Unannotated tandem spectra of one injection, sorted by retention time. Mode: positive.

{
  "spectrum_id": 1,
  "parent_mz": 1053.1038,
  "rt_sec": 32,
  "data": [[112.894, 5], [132.100, 14], [133.098, 8], [159.034, 7], [220.034, 6], [306.056, 8], [575.086, 5], [768.839, 7], [852.746, 7], [921.900, 7], [922.011, 100], [923.004, 26], [924.026, 7]]
}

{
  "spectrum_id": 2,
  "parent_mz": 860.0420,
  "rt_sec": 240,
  "data": [[129.065, 13], [135.973, 14], [201.088, 10], [204.087, 12], [217.117, 100], [219.810, 12], [302.142, 13], [330.175, 11], [341.181, 10], [350.146, 13], [407.706, 10], [410.899, 13], [449.362, 11], [497.881, 12], [544.902, 11], [601.299, 14], [618.758, 10], [620.242, 12], [621.768, 16], [672.719, 14], [684.713, 16], [691.325, 10], [720.471, 20], [732.252, 12], [749.991, 16], [756.931, 10], [776.293, 13], [855.407, 14]]
}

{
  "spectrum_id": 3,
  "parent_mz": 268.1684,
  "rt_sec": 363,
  "data": [[97.988, 10], [105.033, 11], [131.071, 11], [143.106, 10], [146.094, 14], [154.066, 13], [156.078, 16], [158.057, 11], [159.065, 35], [168.076, 10], [172.078, 22], [173.085, 14], [177.040, 14], [183.067, 76], [184.072, 100], [185.078, 24], [185.103, 11], [186.090, 11], [192.080, 10], [195.095, 11], [196.073, 41], [198.086, 10], [199.100, 15], [210.090, 92], [213.104, 12], [224.110, 18], [226.123, 11], [268.167, 40]]
}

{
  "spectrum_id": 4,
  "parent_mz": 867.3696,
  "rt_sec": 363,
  "data": [[134.019, 7], [176.088, 6], [185.076, 7], [191.076, 6], [191.948, 5], [268.157, 8], [285.136, 6], [297.681, 5], [302.091, 6], [329.222, 6], [424.288, 8], [426.773, 5], [437.188, 16], [440.665, 5], [452.850, 6], [453.168, 100], [453.289, 6], [454.169, 33], [455.176, 11], [456.164, 7], [498.968, 5], [579.842, 5], [643.153, 6], [664.906, 6], [667.214, 5], [678.268, 5], [696.971, 6], [788.102, 6]]
}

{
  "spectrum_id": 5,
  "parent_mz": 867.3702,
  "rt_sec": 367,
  "data": [[453.167, 100], [454.171, 27], [455.165, 11]]
}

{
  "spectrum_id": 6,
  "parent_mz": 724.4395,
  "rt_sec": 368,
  "data": [[176.069, 12], [183.118, 14], [184.073, 10], [192.966, 11], [211.977, 11], [224.208, 13], [244.974, 12], [272.143, 10], [307.204, 14], [311.305, 12], [313.322, 13], [317.328, 11], [357.238, 12], [437.193, 100], [438.198, 52], [439.172, 11], [463.085, 13], [491.999, 13], [504.994, 11], [506.263, 11], [531.052, 11], [561.056, 17], [569.066, 11], [594.388, 12], [634.872, 12], [657.071, 11], [666.480, 14], [674.247, 13]]
}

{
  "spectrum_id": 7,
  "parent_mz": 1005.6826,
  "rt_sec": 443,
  "data": [[104.102, 11], [167.977, 10], [184.077, 21], [219.890, 10], [253.956, 9], [263.232, 11], [341.302, 8], [421.268, 9], [427.176, 8], [473.958, 12], [479.566, 12], [524.370, 100], [525.373, 57], [526.288, 18], [546.430, 8], [547.361, 12], [560.369, 8], [598.690, 8], [614.287, 11], [651.154, 8], [706.259, 8], [718.025, 11], [768.488, 10], [774.207, 9], [825.529, 10], [828.651, 8], [848.434, 8], [909.480, 9]]
}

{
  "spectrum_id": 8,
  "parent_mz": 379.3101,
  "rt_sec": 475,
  "data": [[86.092, 9], [111.079, 9], [123.983, 7], [125.001, 7], [131.078, 7], [140.069, 5], [162.086, 9], [169.001, 6], [181.114, 6], [181.154, 4], [182.088, 8], [183.081, 10], [184.074, 9], [193.071, 6], [195.090, 11], [196.101, 6], [213.026, 6], [219.138, 4], [234.184, 5], [237.147, 8], [243.086, 6], [268.212, 7], [286.144, 9], [302.803, 9], [336.187, 6], [337.197, 5], [347.218, 7], [379.311, 100]]
}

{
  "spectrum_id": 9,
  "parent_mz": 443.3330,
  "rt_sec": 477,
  "data": [[98.980, 14], [113.059, 15], [160.110, 9], [162.953, 12], [167.087, 8], [171.114, 10], [214.109, 10], [228.981, 12], [230.089, 5], [239.138, 8], [264.265, 19], [265.268, 11], [271.062, 8], [298.014, 9], [306.282, 10], [331.126, 8], [339.219, 9], [355.748, 7], [369.309, 8], [387.028, 11], [397.294, 6], [440.386, 9], [443.333, 100]]
}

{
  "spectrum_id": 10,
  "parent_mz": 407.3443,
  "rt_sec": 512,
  "data": [[102.967, 11], [105.066, 13], [109.099, 14], [122.025, 11], [124.999, 15], [135.112, 12], [149.130, 12], [151.091, 16], [154.929, 12], [159.114, 13], [168.209, 16], [172.945, 14], [175.142, 12], [184.074, 100], [186.081, 15], [193.057, 12], [195.121, 13], [243.294, 11], [264.270, 61], [265.278, 12], [294.995, 18], [328.257, 14], [332.248, 14], [334.306, 10], [343.255, 11], [347.318, 10], [359.282, 10], [407.346, 18]]
}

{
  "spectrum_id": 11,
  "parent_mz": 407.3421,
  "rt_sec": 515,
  "data": [[86.094, 4], [93.069, 3], [98.980, 3], [123.115, 3], [124.998, 6], [125.045, 4], [140.069, 3], [145.058, 4], [172.002, 3], [182.084, 13], [183.051, 4], [183.105, 3], [184.072, 16], [184.101, 3], [185.074, 4], [195.092, 7], [195.117, 3], [231.004, 4], [254.159, 4], [264.269, 5], [265.173, 3], [279.177, 3], [292.294, 3], [322.727, 4], [336.326, 3], [394.711, 4], [405.322, 3], [407.343, 100]]
}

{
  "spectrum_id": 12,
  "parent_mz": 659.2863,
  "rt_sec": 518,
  "data": [[93.075, 6], [133.086, 4], [145.046, 4], [179.174, 4], [184.083, 5], [204.144, 5], [239.043, 4], [245.117, 3], [257.730, 5], [271.069, 3], [372.149, 4], [377.313, 4], [394.083, 4], [429.385, 4], [525.793, 4], [526.182, 4], [528.188, 3], [528.961, 4], [542.367, 4], [563.192, 4], [582.246, 6], [583.247, 12], [637.309, 4], [638.333, 4], [639.305, 15], [640.320, 4], [642.151, 5], [659.286, 100]]
}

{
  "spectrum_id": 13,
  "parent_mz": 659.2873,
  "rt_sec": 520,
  "data": [[89.061, 4], [136.059, 5], [149.077, 5], [177.108, 4], [184.071, 11], [186.075, 4], [239.043, 4], [243.139, 4], [249.129, 6], [391.167, 4], [392.169, 5], [393.088, 9], [393.172, 4], [449.232, 5], [495.267, 6], [525.177, 5], [572.347, 5], [581.245, 5], [582.239, 10], [583.189, 4], [583.240, 8], [607.482, 4], [638.299, 7], [639.313, 8], [643.315, 7], [656.970, 5], [657.525, 4], [659.287, 100]]
}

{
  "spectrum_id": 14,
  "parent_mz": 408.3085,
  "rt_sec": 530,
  "data": [[86.098, 19], [87.098, 15], [95.031, 16], [103.052, 17], [123.114, 15], [138.982, 13], [165.137, 15], [178.115, 15], [182.086, 16], [184.072, 100], [185.073, 16], [189.130, 14], [206.150, 18], [210.079, 15], [221.174, 16], [226.129, 13], [228.013, 18], [233.069, 21], [250.177, 27], [251.182, 18], [252.915, 15], [255.126, 15], [256.026, 15], [264.267, 38], [265.278, 21], [290.288, 18], [292.307, 14], [294.091, 12]]
}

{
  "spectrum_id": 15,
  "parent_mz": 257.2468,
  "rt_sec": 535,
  "data": [[90.043, 9], [110.075, 10], [119.072, 13], [121.023, 10], [123.119, 8], [134.070, 13], [146.061, 14], [147.069, 9], [147.088, 12], [149.011, 10], [149.098, 7], [150.049, 14], [157.061, 10], [159.056, 8], [175.060, 100], [188.069, 12], [189.081, 18], [212.101, 15], [216.130, 11], [226.052, 8], [230.156, 7], [246.907, 6]]
}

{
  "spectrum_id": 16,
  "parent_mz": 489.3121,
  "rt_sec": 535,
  "data": [[107.973, 8], [118.085, 11], [136.077, 12], [140.104, 11], [142.069, 10], [176.980, 9], [184.071, 8], [221.091, 11], [223.914, 8], [245.129, 10], [247.241, 8], [251.050, 10], [251.078, 9], [270.189, 9], [284.127, 10], [304.302, 10], [322.134, 8], [343.218, 9], [357.204, 10], [363.178, 17], [375.173, 11], [375.334, 10], [378.066, 8], [391.314, 11], [426.838, 9], [481.051, 10], [486.367, 12], [489.310, 100]]
}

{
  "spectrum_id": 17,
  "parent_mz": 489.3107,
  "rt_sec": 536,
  "data": [[121.063, 12], [135.040, 8], [163.036, 19], [169.107, 9], [178.996, 9], [191.090, 10], [196.210, 13], [200.054, 14], [201.124, 14], [216.182, 10], [225.192, 17], [244.047, 12], [256.223, 11], [267.100, 10], [299.268, 10], [331.288, 12], [374.168, 9], [410.327, 9], [426.104, 11], [427.241, 9], [441.354, 10], [444.324, 10], [469.347, 11], [486.196, 10], [487.275, 15], [487.371, 10], [487.464, 9], [489.312, 100]]
}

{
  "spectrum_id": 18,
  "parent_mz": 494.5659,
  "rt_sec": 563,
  "data": [[79.050, 9], [133.082, 9], [140.064, 7], [148.015, 8], [154.148, 6], [158.993, 7], [163.143, 6], [184.072, 9], [195.067, 10], [198.117, 8], [213.104, 7], [237.074, 6], [242.244, 9], [270.321, 7], [278.290, 6], [285.291, 6], [321.314, 8], [336.249, 10], [418.303, 8], [425.108, 6], [429.405, 8], [446.880, 10], [452.322, 6], [452.356, 6], [459.384, 6], [485.741, 6], [490.775, 7], [494.566, 100]]
}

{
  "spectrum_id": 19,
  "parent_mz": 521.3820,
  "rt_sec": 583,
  "data": [[132.095, 64], [150.139, 55], [159.076, 44], [175.113, 69], [177.145, 72], [186.084, 87], [233.018, 51], [242.247, 53], [265.141, 71], [270.938, 49], [296.335, 48], [303.267, 52], [327.256, 48], [357.160, 74], [370.016, 43], [414.142, 47], [417.255, 43], [446.397, 33], [463.269, 64], [464.515, 57], [475.934, 40], [475.964, 29], [480.380, 51], [481.435, 43], [507.307, 76], [519.322, 72], [519.379, 49], [521.387, 100]]
}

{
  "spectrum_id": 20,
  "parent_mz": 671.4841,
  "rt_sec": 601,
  "data": [[94.071, 10], [95.086, 11], [97.107, 9], [109.099, 10], [138.130, 10], [142.123, 10], [147.047, 9], [156.136, 14], [200.176, 15], [205.088, 9], [211.058, 9], [211.130, 10], [225.088, 10], [260.162, 10], [271.210, 11], [295.231, 9], [317.215, 10], [335.212, 12], [354.247, 10], [378.898, 9], [379.285, 9], [407.177, 12], [415.243, 11], [479.327, 11], [544.420, 12], [646.638, 9], [669.462, 12], [671.488, 100]]
}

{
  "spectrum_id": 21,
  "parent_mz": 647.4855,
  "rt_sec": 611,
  "data": [[126.052, 17], [137.981, 12], [164.918, 11], [184.088, 13], [189.111, 17], [208.182, 11], [227.180, 15], [235.146, 15], [243.129, 11], [264.265, 13], [265.268, 11], [282.274, 13], [311.218, 12], [311.291, 13], [334.212, 15], [335.217, 23], [337.245, 17], [416.272, 13], [444.936, 11], [468.258, 12], [614.424, 12], [629.460, 11], [636.025, 12], [644.455, 19], [644.533, 15], [644.616, 12], [645.465, 35], [647.483, 100]]
}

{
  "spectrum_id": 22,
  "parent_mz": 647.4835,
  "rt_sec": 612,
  "data": [[93.119, 8], [94.061, 7], [107.086, 11], [113.131, 8], [133.086, 9], [163.143, 7], [169.089, 8], [169.156, 7], [172.130, 7], [184.073, 10], [237.141, 8], [245.219, 8], [251.980, 7], [279.229, 7], [305.201, 7], [309.204, 8], [313.265, 7], [314.276, 9], [315.327, 8], [336.218, 11], [339.285, 7], [367.256, 9], [423.285, 7], [461.478, 7], [516.349, 9], [644.441, 8], [645.594, 8], [647.485, 100]]
}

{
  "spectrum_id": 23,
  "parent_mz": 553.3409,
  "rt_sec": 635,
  "data": [[77.976, 13], [107.964, 12], [117.098, 11], [162.051, 10], [175.121, 14], [227.261, 11], [252.050, 11], [254.282, 11], [264.265, 12], [283.333, 13], [296.232, 11], [296.331, 11], [311.298, 11], [365.172, 10], [417.327, 12], [441.209, 26], [442.224, 11], [492.555, 10], [494.286, 10], [497.218, 12], [497.276, 100], [498.284, 16], [499.274, 18], [512.351, 10], [521.567, 11], [550.626, 37], [551.553, 10], [551.630, 43]]
}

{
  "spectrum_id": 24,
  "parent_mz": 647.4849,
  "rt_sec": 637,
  "data": [[95.082, 7], [140.142, 7], [172.130, 7], [184.071, 8], [261.228, 7], [264.268, 14], [276.198, 7], [282.314, 7], [285.103, 8], [286.309, 6], [291.061, 6], [303.042, 9], [304.025, 7], [307.118, 7], [313.297, 7], [333.209, 11], [335.224, 12], [336.271, 7], [370.375, 7], [389.232, 12], [391.247, 8], [392.258, 7], [398.932, 7], [557.493, 8], [628.488, 6], [644.534, 7], [645.474, 63], [647.485, 100]]
}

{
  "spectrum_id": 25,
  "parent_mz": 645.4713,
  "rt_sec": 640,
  "data": [[135.110, 9], [176.175, 10], [188.142, 10], [233.178, 11], [257.245, 9], [270.882, 10], [284.295, 13], [287.056, 10], [293.232, 10], [308.841, 10], [324.285, 10], [333.199, 18], [336.260, 9], [343.222, 10], [368.259, 10], [389.237, 12], [391.293, 9], [405.762, 11], [421.239, 10], [535.307, 13], [563.437, 12], [584.803, 10], [604.409, 14], [606.649, 10], [643.457, 11], [643.528, 18], [643.633, 13], [645.468, 100]]
}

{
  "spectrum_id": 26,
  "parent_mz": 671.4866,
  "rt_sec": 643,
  "data": [[93.065, 10], [138.091, 10], [194.050, 12], [240.866, 13], [269.308, 11], [283.263, 13], [287.185, 10], [288.186, 11], [309.278, 10], [316.727, 10], [321.275, 12], [333.201, 21], [334.193, 10], [354.434, 10], [360.054, 12], [389.237, 10], [397.254, 11], [469.304, 13], [481.247, 10], [538.545, 10], [585.529, 12], [602.563, 10], [605.470, 10], [615.483, 13], [635.419, 11], [652.611, 15], [669.430, 11], [671.486, 100]]
}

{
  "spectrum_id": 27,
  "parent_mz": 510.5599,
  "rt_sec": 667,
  "data": [[94.954, 11], [98.945, 11], [164.003, 14], [170.055, 12], [176.062, 12], [183.210, 11], [206.891, 11], [242.259, 13], [256.261, 21], [258.275, 19], [259.284, 13], [268.288, 13], [271.321, 12], [283.322, 15], [298.313, 12], [308.331, 21], [309.331, 15], [383.793, 14], [385.181, 12], [387.920, 17], [390.214, 12], [427.254, 14], [462.051, 16], [492.506, 12], [492.550, 20], [493.552, 16], [508.581, 100], [510.564, 75]]
}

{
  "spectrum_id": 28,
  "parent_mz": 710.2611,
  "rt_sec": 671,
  "data": [[132.100, 16], [145.995, 16], [165.917, 12], [184.072, 20], [236.991, 14], [243.169, 14], [260.169, 12], [261.162, 12], [261.979, 11], [263.271, 11], [335.062, 12], [380.346, 13], [478.755, 13], [545.978, 13], [566.592, 11], [641.506, 30], [641.571, 13], [642.528, 18], [643.529, 15], [651.203, 11], [667.237, 100], [668.244, 45], [669.226, 99], [670.239, 30], [671.208, 22], [672.201, 14], [685.237, 11], [708.247, 13]]
}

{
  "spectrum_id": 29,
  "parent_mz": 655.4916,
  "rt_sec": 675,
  "data": [[99.079, 13], [132.068, 14], [161.136, 18], [179.142, 15], [189.951, 15], [211.063, 17], [226.952, 13], [234.236, 13], [243.210, 13], [261.225, 25], [262.175, 14], [279.239, 12], [281.246, 13], [284.925, 13], [292.154, 13], [299.305, 18], [337.252, 14], [338.926, 15], [374.968, 15], [376.915, 14], [399.285, 16], [429.293, 12], [470.088, 14], [560.373, 13], [588.529, 17], [590.483, 15], [617.497, 12], [655.494, 100]]
}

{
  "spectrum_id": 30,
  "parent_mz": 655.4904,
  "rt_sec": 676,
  "data": [[95.084, 11], [134.021, 10], [148.013, 8], [168.039, 8], [176.064, 14], [177.042, 10], [216.996, 9], [260.162, 9], [288.949, 9], [295.231, 10], [319.226, 8], [335.259, 8], [338.122, 9], [339.284, 11], [339.330, 11], [375.266, 8], [464.250, 8], [487.008, 9], [545.594, 10], [588.527, 12], [588.627, 10], [589.479, 15], [590.243, 8], [590.523, 8], [597.043, 8], [611.438, 9], [618.532, 9], [655.492, 100]]
}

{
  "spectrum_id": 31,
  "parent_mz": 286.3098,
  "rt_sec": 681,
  "data": [[97.101, 13], [120.061, 10], [124.087, 12], [125.070, 15], [130.063, 11], [132.043, 11], [146.059, 14], [147.065, 15], [148.069, 10], [150.095, 10], [160.100, 13], [174.060, 11], [175.062, 100], [176.074, 26], [184.073, 10], [186.056, 16], [187.057, 13], [188.068, 51], [189.070, 11], [189.133, 11], [200.071, 10], [201.105, 11], [203.086, 10], [212.081, 11], [212.881, 10], [213.119, 14], [215.140, 16], [227.195, 10]]
}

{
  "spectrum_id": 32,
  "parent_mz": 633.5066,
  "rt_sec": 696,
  "data": [[131.085, 16], [133.082, 12], [158.958, 12], [210.919, 12], [226.946, 15], [233.030, 14], [254.051, 13], [260.168, 13], [266.289, 12], [281.070, 15], [285.274, 13], [291.981, 13], [317.219, 15], [321.250, 14], [350.057, 12], [449.991, 12], [465.025, 12], [469.080, 13], [543.474, 13], [617.558, 12], [618.640, 12], [630.467, 14], [630.487, 18], [631.421, 16], [631.434, 15], [631.488, 65], [631.612, 19], [633.512, 100]]
}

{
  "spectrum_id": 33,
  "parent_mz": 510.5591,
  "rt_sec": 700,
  "data": [[104.004, 13], [132.850, 11], [135.114, 12], [165.119, 11], [176.058, 11], [198.088, 13], [226.260, 15], [240.264, 13], [254.283, 29], [255.293, 13], [256.250, 14], [259.068, 11], [268.258, 12], [282.311, 17], [284.297, 22], [286.315, 14], [299.126, 13], [318.784, 20], [332.867, 13], [354.818, 13], [361.031, 13], [381.874, 12], [469.381, 21], [485.871, 16], [492.546, 14], [493.542, 13], [508.579, 62], [510.561, 100]]
}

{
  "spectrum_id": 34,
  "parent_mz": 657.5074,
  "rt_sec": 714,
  "data": [[81.067, 4], [95.084, 6], [184.150, 5], [222.883, 4], [230.069, 4], [240.194, 4], [242.849, 5], [247.245, 4], [263.234, 5], [265.252, 4], [313.273, 4], [314.943, 4], [317.173, 5], [319.222, 13], [320.225, 4], [321.241, 4], [339.291, 10], [377.273, 8], [545.223, 4], [565.275, 4], [568.128, 5], [575.968, 4], [598.983, 4], [602.543, 5], [622.568, 5], [654.532, 5], [654.593, 4], [657.508, 100]]
}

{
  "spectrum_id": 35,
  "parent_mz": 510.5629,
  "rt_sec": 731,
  "data": [[112.064, 10], [149.052, 10], [207.174, 12], [226.246, 9], [228.230, 20], [240.268, 13], [254.284, 11], [255.251, 10], [256.268, 9], [268.300, 11], [270.320, 17], [271.226, 11], [273.138, 9], [283.264, 9], [285.338, 10], [290.790, 10], [304.979, 9], [307.146, 9], [315.190, 10], [361.183, 10], [364.174, 9], [379.789, 9], [441.167, 9], [492.544, 12], [493.547, 16], [508.540, 16], [508.584, 71], [510.558, 100]]
}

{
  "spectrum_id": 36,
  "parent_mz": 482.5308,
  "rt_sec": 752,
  "data": [[90.973, 9], [101.068, 13], [107.965, 9], [124.087, 13], [145.960, 14], [147.018, 14], [152.963, 14], [161.028, 10], [162.048, 9], [201.018, 13], [210.048, 16], [231.095, 10], [242.284, 13], [243.120, 12], [254.282, 11], [255.286, 15], [257.141, 12], [258.280, 13], [260.062, 9], [282.314, 10], [321.350, 13], [433.059, 9], [439.307, 11], [441.326, 10], [464.516, 9], [480.403, 9], [480.553, 100], [482.531, 35]]
}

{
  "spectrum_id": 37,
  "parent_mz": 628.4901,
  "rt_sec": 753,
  "data": [[95.086, 11], [147.018, 9], [158.963, 9], [193.046, 10], [216.124, 11], [226.945, 10], [243.228, 9], [248.997, 9], [249.255, 9], [258.110, 12], [272.022, 12], [272.878, 13], [283.307, 9], [307.993, 9], [313.272, 11], [334.393, 10], [341.306, 12], [365.206, 9], [365.251, 11], [376.981, 8], [446.245, 9], [489.027, 9], [547.015, 8], [560.499, 100], [561.510, 38], [561.626, 15], [562.504, 10], [626.501, 11]]
}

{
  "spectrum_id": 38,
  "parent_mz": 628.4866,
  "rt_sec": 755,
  "data": [[90.973, 8], [147.006, 6], [158.961, 7], [162.055, 6], [179.070, 5], [184.886, 5], [203.984, 6], [218.926, 7], [224.943, 5], [260.908, 6], [264.271, 5], [277.007, 6], [327.197, 5], [366.935, 6], [380.027, 5], [385.374, 5], [397.217, 5], [423.738, 6], [451.361, 6], [516.583, 5], [522.578, 5], [527.018, 5], [560.410, 8], [560.500, 100], [561.501, 49], [562.491, 8], [562.532, 10], [594.512, 5]]
}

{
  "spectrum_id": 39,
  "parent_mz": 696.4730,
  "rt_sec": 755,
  "data": [[103.120, 6], [162.049, 4], [213.917, 5], [226.948, 5], [230.040, 6], [233.180, 5], [245.178, 5], [277.037, 5], [309.280, 5], [335.185, 5], [339.181, 7], [463.678, 6], [476.873, 5], [489.963, 4], [509.276, 5], [509.469, 5], [552.513, 4], [560.498, 100], [561.504, 30], [562.501, 4], [563.505, 4], [567.358, 6], [598.498, 4], [622.614, 4], [656.519, 4], [694.132, 4], [694.620, 26], [694.680, 5]]
}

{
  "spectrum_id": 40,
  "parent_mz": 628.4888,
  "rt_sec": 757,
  "data": [[560.502, 100], [561.506, 35], [562.508, 12]]
}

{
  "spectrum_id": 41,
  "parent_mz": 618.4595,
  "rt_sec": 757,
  "data": [[80.946, 9], [82.940, 7], [192.039, 8], [199.103, 9], [217.996, 7], [256.182, 10], [262.260, 7], [291.113, 9], [295.286, 10], [301.190, 8], [337.987, 8], [349.188, 10], [371.356, 7], [399.334, 7], [415.231, 9], [494.569, 10], [536.569, 7], [557.485, 7], [559.523, 7], [560.504, 100], [561.506, 31], [561.589, 7], [561.745, 10], [562.512, 14], [571.454, 9], [578.485, 8], [596.295, 11], [615.574, 18]]
}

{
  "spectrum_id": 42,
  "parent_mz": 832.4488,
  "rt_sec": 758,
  "data": [[156.997, 8], [158.961, 20], [184.072, 10], [186.076, 8], [198.027, 9], [206.140, 8], [218.921, 10], [226.950, 100], [228.921, 9], [228.954, 7], [294.944, 9], [296.027, 8], [297.054, 10], [383.338, 10], [438.799, 11], [496.951, 9], [560.498, 9], [619.620, 7], [630.618, 8], [637.375, 8], [668.531, 11], [671.597, 7], [715.243, 8], [723.934, 11], [762.507, 9], [776.577, 10], [829.510, 8], [830.610, 7]]
}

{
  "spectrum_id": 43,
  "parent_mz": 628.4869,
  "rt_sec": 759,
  "data": [[313.277, 3], [560.499, 100], [561.503, 39], [561.595, 3], [562.506, 12]]
}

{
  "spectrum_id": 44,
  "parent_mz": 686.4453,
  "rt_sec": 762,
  "data": [[115.093, 10], [162.993, 8], [177.113, 9], [210.783, 8], [285.251, 12], [317.204, 12], [321.202, 9], [337.190, 13], [427.817, 8], [430.501, 11], [453.040, 10], [511.416, 13], [549.482, 11], [559.419, 12], [559.560, 10], [560.172, 11], [560.501, 100], [560.616, 9], [561.169, 10], [561.498, 35], [562.514, 15], [565.193, 8], [598.593, 11], [602.529, 9], [620.579, 8], [649.192, 9], [666.588, 10], [684.495, 8]]
}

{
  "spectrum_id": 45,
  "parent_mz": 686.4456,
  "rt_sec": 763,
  "data": [[121.098, 10], [133.082, 10], [147.053, 10], [151.008, 10], [175.954, 10], [193.179, 10], [215.175, 10], [226.946, 8], [227.964, 13], [264.262, 12], [278.911, 9], [301.069, 11], [311.057, 11], [317.222, 9], [371.348, 10], [398.381, 9], [430.358, 12], [449.456, 8], [540.647, 13], [547.569, 11], [560.502, 100], [561.503, 40], [628.513, 9], [644.123, 11], [647.002, 10], [667.595, 10], [683.425, 10], [684.602, 13]]
}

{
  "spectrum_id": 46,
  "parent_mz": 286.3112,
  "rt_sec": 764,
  "data": [[91.051, 11], [121.076, 11], [124.087, 14], [145.042, 12], [146.065, 11], [146.071, 18], [147.068, 21], [152.085, 17], [163.083, 13], [172.083, 17], [175.063, 100], [175.111, 13], [186.055, 27], [186.092, 11], [188.071, 34], [190.091, 17], [192.881, 13], [197.097, 12], [199.120, 12], [200.120, 19], [202.082, 16], [210.752, 16], [212.142, 15], [214.095, 13], [217.114, 11], [243.142, 17], [250.868, 12], [284.344, 12]]
}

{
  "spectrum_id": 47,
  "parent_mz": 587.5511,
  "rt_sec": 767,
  "data": [[117.094, 11], [158.971, 12], [176.058, 13], [179.082, 11], [184.890, 12], [209.160, 10], [226.950, 13], [248.247, 9], [269.247, 9], [282.295, 8], [295.249, 8], [315.301, 9], [346.024, 9], [382.192, 9], [386.991, 8], [393.296, 10], [419.224, 8], [440.097, 9], [440.981, 10], [491.398, 13], [495.491, 13], [544.395, 10], [544.450, 8], [545.355, 17], [568.571, 12], [583.821, 8], [585.772, 9], [587.550, 100]]
}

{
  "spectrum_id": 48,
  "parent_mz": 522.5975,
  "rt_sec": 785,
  "data": [[125.083, 10], [133.082, 7], [162.048, 7], [175.071, 7], [180.965, 8], [184.887, 8], [187.097, 6], [190.890, 10], [202.014, 10], [202.127, 7], [213.047, 6], [214.008, 8], [216.949, 6], [226.947, 11], [254.281, 10], [255.289, 9], [268.050, 7], [270.318, 9], [282.308, 7], [284.993, 6], [286.838, 10], [297.010, 7], [381.332, 10], [437.484, 7], [492.555, 6], [506.572, 7], [520.572, 17], [522.601, 100]]
}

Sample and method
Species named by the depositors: Homo sapiens
Instrument: maXis
Preparation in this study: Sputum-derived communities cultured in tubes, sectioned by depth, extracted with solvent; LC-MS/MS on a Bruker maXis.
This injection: material: sputum culture section
Dataset: 3D WinCF Tubes
